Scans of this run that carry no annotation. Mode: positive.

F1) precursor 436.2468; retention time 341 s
70.0656 <85>
113.0733 <85>
120.0829 <169>
128.9545 <290>
143.1236 <42>
164.1112 <42>
165.1155 <42>
185.1049 <42>
197.0844 <42>
226.1467 <42>
228.1101 <85>
234.9249 <42>
237.0082 <42>
242.1418 <85>
242.9406 <42>
245.1185 <42>
247.9628 <127>
272.1472 <169>
287.1612 <264>
304.2012 <85>
329.9695 <212>
342.1655 <85>
362.6948 <85>
377.1934 <85>
401.2091 <169>
402.1894 <85>
419.2173 <85>
436.2518 <1000>

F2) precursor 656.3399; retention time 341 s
45.0279 <8>
120.0860 <16>
128.9577 <16>
143.8239 <8>
245.1449 <8>
247.2640 <8>
264.0498 <8>
272.1541 <8>
287.1588 <16>
304.1743 <8>
304.6843 <8>
323.0319 <8>
329.1684 <8>
329.9568 <8>
330.8585 <8>
361.9056 <8>
377.1716 <8>
404.2240 <8>
420.2192 <8>
433.4149 <8>
436.2547 <24>
491.2516 <16>
509.2462 <16>
530.0433 <16>
614.3210 <16>
639.3048 <32>
654.3019 <24>
656.3309 <1000>

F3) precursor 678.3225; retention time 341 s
110.1440 <12>
120.0059 <12>
164.0284 <12>
195.0418 <12>
240.0251 <12>
289.8419 <12>
386.1880 <12>
410.7688 <12>
414.8034 <12>
418.7167 <12>
420.1789 <12>
429.2091 <12>
430.6516 <12>
437.9118 <12>
472.9111 <12>
482.1920 <12>
489.9660 <12>
490.8405 <12>
491.9496 <12>
494.9934 <35>
534.8882 <12>
618.2844 <12>
619.3961 <12>
648.3159 <23>
656.3453 <101>
660.3118 <23>
676.2571 <23>
678.3235 <1000>

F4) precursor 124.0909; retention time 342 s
42.0361 <1000>
56.0514 <42>

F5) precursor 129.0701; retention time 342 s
56.0504 <197>
66.0350 <71>
83.0630 <1000>
84.9669 <48>

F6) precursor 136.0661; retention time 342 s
56.0525 <150>
65.0157 <90>
66.0373 <60>
67.0324 <120>
77.0398 <60>
83.0617 <684>
84.9656 <90>
92.0267 <224>
94.0464 <90>
119.0395 <1000>
136.0640 <365>

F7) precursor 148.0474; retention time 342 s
44.9788 <57>
46.9963 <220>
62.9809 <114>
74.0074 <1000>
88.0226 <108>
102.0038 <131>

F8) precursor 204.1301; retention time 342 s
43.0185 <161>
44.0077 <80>
46.0683 <80>
46.9905 <80>
56.0472 <80>
62.0419 <80>
62.9842 <322>
69.0085 <80>
71.0478 <161>
71.8925 <80>
74.0074 <791>
76.0427 <80>
83.0630 <80>
84.0458 <761>
85.0317 <1000>
86.9801 <161>
88.0239 <80>
99.0504 <80>
101.0833 <80>
102.0009 <80>
102.9798 <80>
117.9884 <402>
119.0012 <322>
127.9622 <161>
130.0581 <161>
131.9707 <161>
141.9943 <241>
158.1371 <161>

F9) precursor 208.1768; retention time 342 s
56.0809 <86>
59.0492 <86>
62.9931 <86>
85.0317 <86>
94.0355 <86>
98.0320 <86>
99.0868 <86>
100.0586 <86>
103.8587 <86>
113.0061 <86>
118.9935 <86>
123.0596 <86>
135.1246 <86>
145.8756 <74>
147.9315 <74>
148.1094 <74>
149.0515 <74>
152.1542 <74>
155.9357 <74>
159.8987 <74>
160.0480 <74>
162.1028 <74>
163.1027 <86>
167.2079 <86>
190.1135 <86>
192.1458 <507>
193.1563 <344>
208.1763 <1000>

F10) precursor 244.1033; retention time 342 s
70.0679 <45>
72.0809 <1000>

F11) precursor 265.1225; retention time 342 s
81.0478 <70>
122.0762 <1000>
144.0532 <179>

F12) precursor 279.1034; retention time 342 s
57.0703 <63>
81.0466 <128>
122.0747 <1000>
144.0515 <144>
149.0258 <334>
201.0520 <60>
279.1000 <62>

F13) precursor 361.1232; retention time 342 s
53.9276 <84>
54.9854 <167>
70.0668 <84>
80.9454 <84>
128.9561 <251>
130.0917 <84>
144.1544 <84>
149.0309 <335>
150.0242 <84>
158.9795 <84>
164.0356 <84>
173.0404 <84>
175.9532 <84>
194.7906 <84>
196.1208 <84>
201.0520 <167>
211.0717 <84>
212.0856 <167>
213.2272 <167>
215.0534 <84>
217.0551 <84>
236.9239 <84>
269.1093 <167>
279.1117 <167>
287.1160 <251>
331.1066 <640>
343.1176 <167>
361.1254 <1000>

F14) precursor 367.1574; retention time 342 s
122.0731 <519>
128.9577 <171>
176.1527 <53>
182.0697 <133>
210.0643 <220>
228.0762 <1000>
246.0942 <168>

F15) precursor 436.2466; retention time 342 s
70.0691 <93>
115.0952 <93>
120.0844 <231>
122.0793 <93>
128.9561 <231>
143.1203 <93>
147.0849 <46>
147.1940 <46>
157.1138 <46>
165.1137 <46>
182.0697 <46>
200.9704 <46>
202.8415 <46>
205.0150 <46>
210.0683 <93>
217.1503 <46>
228.0826 <185>
230.1055 <46>
242.0062 <46>
246.0898 <139>
272.1356 <139>
287.1541 <365>
304.1792 <93>
329.9644 <185>
355.4195 <93>
362.7135 <93>
401.2092 <93>
436.2459 <1000>

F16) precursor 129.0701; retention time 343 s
56.0503 <245>
66.0339 <65>
83.0630 <1000>

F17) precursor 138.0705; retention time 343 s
42.9476 <57>
43.9620 <57>
45.0354 <57>
48.9606 <57>
52.0099 <57>
55.0344 <57>
56.0493 <360>
57.0161 <57>
58.9790 <57>
60.9322 <57>
61.9722 <66>
62.9831 <57>
65.0543 <57>
66.0373 <198>
67.0346 <66>
68.0475 <57>
69.0097 <57>
80.0287 <66>
81.0579 <66>
83.0630 <1000>
93.0338 <66>
94.0682 <132>
95.0727 <66>
96.0578 <330>
104.9875 <66>
110.0791 <66>
134.9564 <66>
138.0679 <132>

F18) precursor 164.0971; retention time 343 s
42.0370 <56>
43.0185 <140>
44.0524 <84>
45.0260 <56>
54.0381 <56>
55.0563 <112>
57.0374 <140>
60.0817 <84>
61.0848 <56>
62.9842 <1000>
67.0415 <56>
72.0820 <56>
74.0267 <140>
75.0459 <56>
82.0669 <374>
83.0515 <693>
85.0329 <56>
86.0324 <56>
87.0378 <84>
95.0604 <56>
100.0811 <112>
102.0918 <84>
104.0435 <56>
105.0451 <112>
120.0059 <84>

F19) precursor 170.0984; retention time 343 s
56.0514 <79>
68.0522 <50>
81.0478 <106>
83.0630 <398>
96.0716 <179>
97.0784 <122>
109.0787 <155>
124.0906 <1000>

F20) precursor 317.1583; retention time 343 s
60.0458 <144>
68.0510 <72>
70.0667 <377>
81.0503 <108>
83.0630 <652>
96.0702 <226>
97.0811 <72>
109.0773 <180>
117.0712 <108>
120.0829 <72>
124.0906 <1000>
125.0726 <108>
127.0877 <108>
128.9545 <552>
145.0653 <72>
147.0832 <108>
173.1014 <227>
184.0814 <72>
234.9292 <72>

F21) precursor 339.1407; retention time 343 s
70.0644 <92>
109.1463 <92>
128.9593 <185>
141.9826 <92>
147.0883 <185>
155.0437 <92>
160.0017 <92>
167.0515 <92>
168.1651 <92>
173.0977 <185>
179.2306 <92>
185.0551 <185>
193.0898 <92>
195.0809 <462>
205.0571 <92>
205.8569 <92>
215.0203 <92>
216.0602 <92>
223.7711 <92>
224.0108 <92>
230.1182 <92>
232.9924 <92>
247.0739 <92>
252.1072 <462>
253.0386 <92>
282.1179 <697>
291.1208 <185>
309.1331 <1000>

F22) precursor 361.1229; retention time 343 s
84.0818 <148>
116.0697 <148>
121.0102 <148>
128.9529 <296>
131.0021 <148>
143.8272 <148>
164.0301 <148>
173.0607 <148>
185.0360 <148>
209.1039 <148>
217.0612 <148>
233.1790 <148>
234.9356 <148>
236.9346 <148>
252.1094 <148>
256.0768 <148>
257.1101 <148>
264.2004 <148>
270.1223 <148>
274.0887 <148>
282.1085 <148>
287.1158 <296>
309.1183 <148>
315.1467 <444>
316.1305 <444>
331.1039 <591>
339.1461 <591>
361.1279 <1000>

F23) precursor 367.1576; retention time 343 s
122.0746 <522>
128.9561 <65>
182.0715 <248>
210.0662 <155>
228.0782 <1000>
246.0875 <283>

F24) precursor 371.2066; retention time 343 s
70.0667 <397>
71.0856 <99>
74.0630 <99>
101.0663 <298>
111.0470 <199>
114.0602 <298>
116.0728 <496>
120.0736 <99>
122.0746 <298>
127.0924 <199>
128.9609 <199>
129.0630 <199>
131.0842 <99>
134.9678 <99>
141.9876 <199>
142.1551 <99>
153.0795 <99>
155.0857 <1000>
156.9393 <99>
159.0787 <199>
182.0715 <199>
199.1118 <397>
210.0703 <199>
217.1295 <298>
228.0761 <496>
244.1622 <199>
246.0963 <199>
256.1420 <562>

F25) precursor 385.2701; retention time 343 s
60.0610 <124>
62.9819 <124>
70.0691 <371>
86.1002 <124>
98.0654 <124>
112.0921 <247>
114.0482 <124>
116.0743 <371>
122.0746 <124>
128.9625 <247>
130.1029 <124>
134.0225 <124>
141.1081 <124>
144.8183 <124>
157.1119 <247>
164.0391 <247>
169.1122 <124>
175.1338 <371>
220.9838 <371>
229.1619 <371>
237.1423 <247>
254.1665 <494>
255.1578 <247>
272.1819 <371>
323.2693 <247>
326.2096 <247>
368.2345 <371>
385.2715 <1000>

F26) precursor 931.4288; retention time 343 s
55.0125 <16>
90.9633 <16>
144.0936 <16>
175.1227 <31>
177.9047 <16>
213.9500 <16>
224.8825 <16>
287.7830 <16>
295.2139 <16>
301.1107 <16>
323.2314 <16>
350.9742 <16>
368.1913 <16>
385.2881 <16>
391.8286 <16>
521.7443 <16>
533.0078 <16>
544.2144 <16>
588.7739 <16>
589.9203 <16>
602.7348 <16>
623.9512 <16>
641.3032 <16>
702.3682 <16>
711.9617 <16>
739.3774 <16>
928.5250 <31>
931.4308 <1000>

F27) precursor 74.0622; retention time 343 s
41.0172 <286>
42.0361 <667>
43.0075 <333>
43.9294 <333>
45.0571 <286>
46.0683 <667>
49.9618 <286>
54.0112 <333>
56.0503 <1000>
56.9557 <286>
58.0662 <333>
58.8635 <286>
59.0351 <286>
59.3508 <286>
60.3838 <286>
60.5445 <286>
61.3102 <286>
62.2857 <286>
62.6634 <286>
62.8370 <286>
62.9686 <286>
63.1348 <286>
63.3069 <286>
63.5655 <286>
63.9380 <286>
65.2482 <286>
65.3561 <333>
65.8125 <286>

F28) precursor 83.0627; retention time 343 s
42.0351 <1000>
56.0514 <63>

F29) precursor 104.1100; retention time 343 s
42.0361 <53>
44.0496 <324>
45.0354 <583>
58.0651 <1000>
59.0761 <53>
60.0817 <956>
104.1109 <210>

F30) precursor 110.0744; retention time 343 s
42.0361 <667>
42.9540 <286>
44.9769 <286>
51.0244 <286>
52.9864 <286>
54.0019 <286>
55.9221 <286>
56.0535 <667>
56.9355 <286>
58.0683 <333>
58.9088 <286>
59.9010 <286>
60.0806 <667>
61.0134 <286>
63.0690 <286>
64.9206 <286>
65.0406 <286>
66.0350 <667>
67.0473 <286>
68.0591 <286>
72.0474 <333>
81.0503 <667>
82.0568 <667>
83.0643 <1000>
88.0529 <286>
89.8955 <286>
93.0487 <333>
110.0747 <333>

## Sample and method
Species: Homo sapiens
MS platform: ABI Sciex 6600 TripleTOF
Study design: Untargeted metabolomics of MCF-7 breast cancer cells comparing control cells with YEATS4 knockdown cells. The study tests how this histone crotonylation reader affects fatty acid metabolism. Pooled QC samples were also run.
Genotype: YEATS7 knockdown
Strain: MCF-7
Material: breast cancer cells
This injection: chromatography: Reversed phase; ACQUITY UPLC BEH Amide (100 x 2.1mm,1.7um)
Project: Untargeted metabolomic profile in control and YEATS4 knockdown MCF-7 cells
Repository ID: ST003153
